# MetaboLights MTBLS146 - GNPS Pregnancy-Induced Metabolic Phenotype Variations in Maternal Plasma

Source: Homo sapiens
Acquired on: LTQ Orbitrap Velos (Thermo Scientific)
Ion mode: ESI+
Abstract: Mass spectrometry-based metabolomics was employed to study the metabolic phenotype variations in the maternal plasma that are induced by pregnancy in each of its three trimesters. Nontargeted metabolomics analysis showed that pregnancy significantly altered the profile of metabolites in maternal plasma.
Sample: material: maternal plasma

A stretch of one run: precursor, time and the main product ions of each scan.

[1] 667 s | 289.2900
* peak 102.138 10
* peak 106.132 54
* peak 107.123 4
* peak 270.319 100
* peak 271.328 18

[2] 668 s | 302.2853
* peak 104.109 27
* peak 131.133 21
* peak 132.109 81
* peak 158.161 12
* peak 173.144 12
* peak 183.197 18
* peak 201.174 100
* peak 202.167 39
* peak 246.283 16
* peak 285.277 54

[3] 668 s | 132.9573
* peak 87.061 10
* peak 88.005 4
* peak 88.997 100
* peak 101.036 73
* peak 105.084 87
* peak 106.146 3
* peak 119.063 3

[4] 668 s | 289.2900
* peak 88.098 37
* peak 102.123 18
* peak 103.134 2
* peak 106.129 100
* peak 107.095 10
* peak 244.306 10

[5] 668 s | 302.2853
* peak 104.112 31
* peak 131.092 20
* peak 132.092 89
* peak 158.143 13
* peak 173.142 13
* peak 183.148 21
* peak 201.135 100
* peak 202.139 44
* peak 246.276 17
* peak 285.244 48

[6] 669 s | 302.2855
* peak 104.117 30
* peak 131.128 21
* peak 132.123 87
* peak 158.161 12
* peak 173.145 12
* peak 183.134 22
* peak 201.154 100
* peak 202.157 42
* peak 246.279 18
* peak 285.279 42

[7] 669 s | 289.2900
* peak 90.080 58
* peak 191.145 48
* peak 215.266 34
* peak 228.947 61
* peak 231.237 29
* peak 243.284 89
* peak 246.172 38
* peak 257.091 100
* peak 261.127 28
* peak 280.259 30

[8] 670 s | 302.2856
* peak 104.100 31
* peak 131.140 20
* peak 132.103 90
* peak 158.155 12
* peak 173.173 11
* peak 183.156 20
* peak 201.178 100
* peak 202.164 38
* peak 246.276 17
* peak 285.274 41

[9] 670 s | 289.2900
* peak 88.113 21
* peak 102.141 11
* peak 106.111 51
* peak 107.082 4
* peak 270.339 100
* peak 271.326 16

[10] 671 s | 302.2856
* peak 104.118 26
* peak 131.144 18
* peak 132.147 83
* peak 158.188 11
* peak 173.168 13
* peak 183.172 22
* peak 201.174 100
* peak 202.165 42
* peak 246.311 16
* peak 285.269 39

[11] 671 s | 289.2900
* peak 89.101 41
* peak 107.124 100
* peak 118.154 7
* peak 187.232 3
* peak 189.180 3
* peak 227.224 6
* peak 243.194 6
* peak 257.148 5
* peak 259.219 3
* peak 261.051 4

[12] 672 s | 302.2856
* peak 104.089 28
* peak 131.120 19
* peak 132.115 84
* peak 158.146 12
* peak 173.169 13
* peak 183.178 22
* peak 201.164 100
* peak 202.142 43
* peak 246.260 17
* peak 285.256 32

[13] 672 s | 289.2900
* peak 118.052 81
* peak 201.146 29
* peak 225.154 31
* peak 229.232 47
* peak 243.210 70
* peak 247.223 54
* peak 257.074 100
* peak 261.329 34
* peak 275.293 35
* peak 280.250 25

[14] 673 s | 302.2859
* peak 104.098 30
* peak 131.100 20
* peak 132.088 89
* peak 158.165 11
* peak 173.099 14
* peak 183.130 23
* peak 201.140 100
* peak 202.125 44
* peak 246.236 16
* peak 285.253 28

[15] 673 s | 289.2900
* peak 225.161 30
* peak 242.302 36
* peak 243.272 30
* peak 245.297 100
* peak 246.127 13
* peak 257.223 40
* peak 261.232 19
* peak 272.169 52
* peak 274.158 19
* peak 286.327 18

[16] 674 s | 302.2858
* peak 104.143 32
* peak 131.164 22
* peak 132.130 93
* peak 158.192 14
* peak 173.163 15
* peak 183.189 25
* peak 201.175 100
* peak 202.169 46
* peak 246.271 17
* peak 285.304 29

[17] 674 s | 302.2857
* peak 104.078 31
* peak 131.107 22
* peak 132.121 88
* peak 158.135 13
* peak 173.116 12
* peak 183.148 24
* peak 201.144 100
* peak 202.144 44
* peak 246.269 15
* peak 285.243 23

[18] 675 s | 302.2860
* peak 104.088 32
* peak 131.131 22
* peak 132.094 94
* peak 158.144 13
* peak 173.140 14
* peak 183.148 21
* peak 201.153 100
* peak 202.150 41
* peak 246.257 15
* peak 285.245 22

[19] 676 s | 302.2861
* peak 104.096 30
* peak 131.118 22
* peak 132.103 85
* peak 158.163 13
* peak 173.129 12
* peak 183.127 22
* peak 201.175 100
* peak 202.127 40
* peak 246.292 16
* peak 285.254 17

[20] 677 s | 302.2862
* peak 103.119 14
* peak 104.064 35
* peak 131.094 26
* peak 132.077 98
* peak 158.149 15
* peak 183.135 26
* peak 201.108 100
* peak 202.115 46
* peak 246.222 15
* peak 285.237 19

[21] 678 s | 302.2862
* peak 103.113 16
* peak 104.106 35
* peak 131.122 23
* peak 132.124 100
* peak 158.182 16
* peak 173.153 12
* peak 183.163 21
* peak 201.157 85
* peak 202.155 40
* peak 246.278 13

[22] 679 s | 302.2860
* peak 103.113 15
* peak 104.081 36
* peak 131.131 26
* peak 132.102 100
* peak 158.171 15
* peak 176.164 13
* peak 183.160 18
* peak 201.169 87
* peak 202.173 36
* peak 246.295 14

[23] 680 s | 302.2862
* peak 103.088 14
* peak 104.114 33
* peak 131.126 25
* peak 132.112 100
* peak 158.167 16
* peak 176.151 10
* peak 183.143 16
* peak 201.146 70
* peak 202.133 36
* peak 246.272 13

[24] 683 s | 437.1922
* peak 243.223 2
* peak 259.151 2
* peak 303.223 100
* peak 304.229 3
* peak 377.250 4
* peak 391.243 3
* peak 405.217 3
* peak 407.309 9
* peak 409.306 3
* peak 419.300 11

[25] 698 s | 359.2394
* peak 185.181 25
* peak 284.883 11
* peak 299.061 100
* peak 303.230 14
* peak 313.111 17
* peak 315.182 17
* peak 327.222 40
* peak 329.155 7
* peak 340.417 69
* peak 341.327 70

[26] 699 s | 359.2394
* peak 185.116 31
* peak 285.265 15
* peak 299.103 100
* peak 303.354 11
* peak 313.303 12
* peak 315.332 20
* peak 326.776 12
* peak 327.392 38
* peak 329.248 10
* peak 341.358 56

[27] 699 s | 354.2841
* peak 103.116 100
* peak 175.091 85
* peak 337.331 19

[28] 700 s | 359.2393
* peak 185.168 28
* peak 247.212 6
* peak 275.243 6
* peak 285.287 11
* peak 299.110 100
* peak 303.326 11
* peak 313.264 9
* peak 315.256 21
* peak 327.257 39
* peak 341.336 56

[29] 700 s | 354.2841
* peak 103.120 100
* peak 175.156 83
* peak 336.664 6
* peak 337.358 16

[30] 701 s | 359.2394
* peak 167.198 8
* peak 185.150 35
* peak 299.116 100
* peak 303.289 14
* peak 313.256 21
* peak 314.343 11
* peak 315.304 17
* peak 317.288 8
* peak 327.328 41
* peak 341.327 50
